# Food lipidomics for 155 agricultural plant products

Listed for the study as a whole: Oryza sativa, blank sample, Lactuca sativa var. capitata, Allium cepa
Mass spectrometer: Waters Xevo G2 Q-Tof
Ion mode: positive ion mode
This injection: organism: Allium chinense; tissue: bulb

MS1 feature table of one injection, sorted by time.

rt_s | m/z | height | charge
593 | 690.519 | 4.0e2 | -
593 | 1500.400 | 8.0e2 | -
593 | 1379.344 | 3.4e2 | -
593 | 279.091 | 3.4e2 | -
593 | 198.161 | 2.9e2 | -
594 | 1503.430 | 5.1e2 | -
594 | 872.552 | 4.5e2 | -
594 | 338.337 | 3.0e2 | -
594 | 971.872 | 5.4e2 | -
594 | 871.553 | 3.5e2 | -
595 | 1498.411 | 7.9e2 | -
595 | 1014.968 | 5.3e2 | -
595 | 125.105 | 4.6e2 | -
595 | 171.157 | 3.5e2 | -
595 | 151.125 | 3.4e2 | -
595 | 1011.887 | 2.9e2 | -
595 | 986.946 | 2.9e2 | -
595 | 973.901 | 3.7e2 | -
595 | 984.888 | 2.9e2 | -
595 | 1498.433 | 5.6e2 | -
595 | 1381.312 | 4.5e2 | -
595 | 1012.973 | 8.4e2 | 1
595 | 436.339 | 3.6e2 | -
595 | 1015.011 | 3.5e2 | -
595 | 690.508 | 3.4e2 | -
596 | 128.108 | 6.1e2 | -
596 | 129.103 | 5.4e2 | -
596 | 718.515 | 4.2e2 | -
596 | 958.883 | 7.6e2 | -
596 | 871.567 | 4.8e2 | -
596 | 279.161 | 3.6e2 | -
596 | 1504.414 | 3.4e2 | 1
596 | 1380.318 | 5.6e2 | -
596 | 392.280 | 5.3e2 | -
596 | 139.123 | 5.3e2 | -
596 | 301.221 | 2.9e2 | -
596 | 142.124 | 2.8e2 | -
597 | 190.954 | 5.1e2 | -
597 | 207.159 | 2.9e2 | -
597 | 933.879 | 9.8e2 | 1
597 | 190.958 | 9.2e2 | -
597 | 898.851 | 3.3e2 | -
597 | 970.865 | 6.3e2 | -
597 | 1379.327 | 5.9e2 | -
597 | 1014.001 | 4.5e2 | -
597 | 125.105 | 4.3e2 | -
598 | 1040.001 | 3.3e2 | -
598 | 782.568 | 3.1e2 | -
598 | 758.571 | 6.0e2 | -
598 | 1000.917 | 3.1e2 | -
598 | 199.178 | 4.7e2 | -
599 | 199.172 | 4.7e2 | -
599 | 338.335 | 3.6e2 | -
599 | 188.961 | 7.9e2 | -
599 | 450.354 | 4.9e2 | -
599 | 201.159 | 3.1e2 | -
599 | 219.171 | 6.9e2 | -
599 | 392.290 | 4.9e2 | -
599 | 151.112 | 3.8e2 | -
599 | 872.574 | 3.4e2 | -
600 | 959.874 | 7.5e2 | -
600 | 279.163 | 4.6e2 | -
600 | 1000.893 | 3.2e2 | -
600 | 1500.402 | 4.8e2 | -
600 | 301.216 | 4.5e2 | -
600 | 1498.386 | 3.6e2 | -
600 | 128.108 | 7.0e2 | -
600 | 1013.957 | 5.6e2 | -
600 | 183.150 | 4.5e2 | -
600 | 1499.429 | 4.0e2 | -
600 | 986.946 | 4.0e2 | -
600 | 871.580 | 3.8e2 | -
600 | 960.881 | 8.4e2 | -
600 | 894.843 | 4.5e2 | 1
601 | 959.894 | 8.5e2 | 1
601 | 824.764 | 2.9e2 | -
601 | 114.090 | 4.5e2 | -
601 | 167.034 | 4.0e2 | -
601 | 169.135 | 8.6e2 | -
601 | 188.952 | 6.0e2 | -
601 | 782.567 | 2.8e2 | -
602 | 183.146 | 6.0e2 | -
602 | 958.862 | 4.8e2 | -
602 | 198.152 | 3.8e2 | -
602 | 207.162 | 3.7e2 | -
602 | 920.847 | 2.9e2 | -
602 | 1013.974 | 6.2e2 | -
603 | 1499.375 | 5.3e2 | -
603 | 139.123 | 4.5e2 | -
603 | 1012.992 | 5.4e2 | -
603 | 871.570 | 5.8e2 | -
604 | 188.958 | 7.2e2 | -
604 | 392.294 | 6.4e2 | -
604 | 167.036 | 4.1e2 | -
604 | 987.967 | 3.4e2 | -
604 | 155.117 | 4.3e2 | -
604 | 1379.294 | 4.8e2 | -
604 | 714.504 | 4.5e2 | -
604 | 183.149 | 4.2e2 | -
604 | 1421.334 | 3.2e2 | -
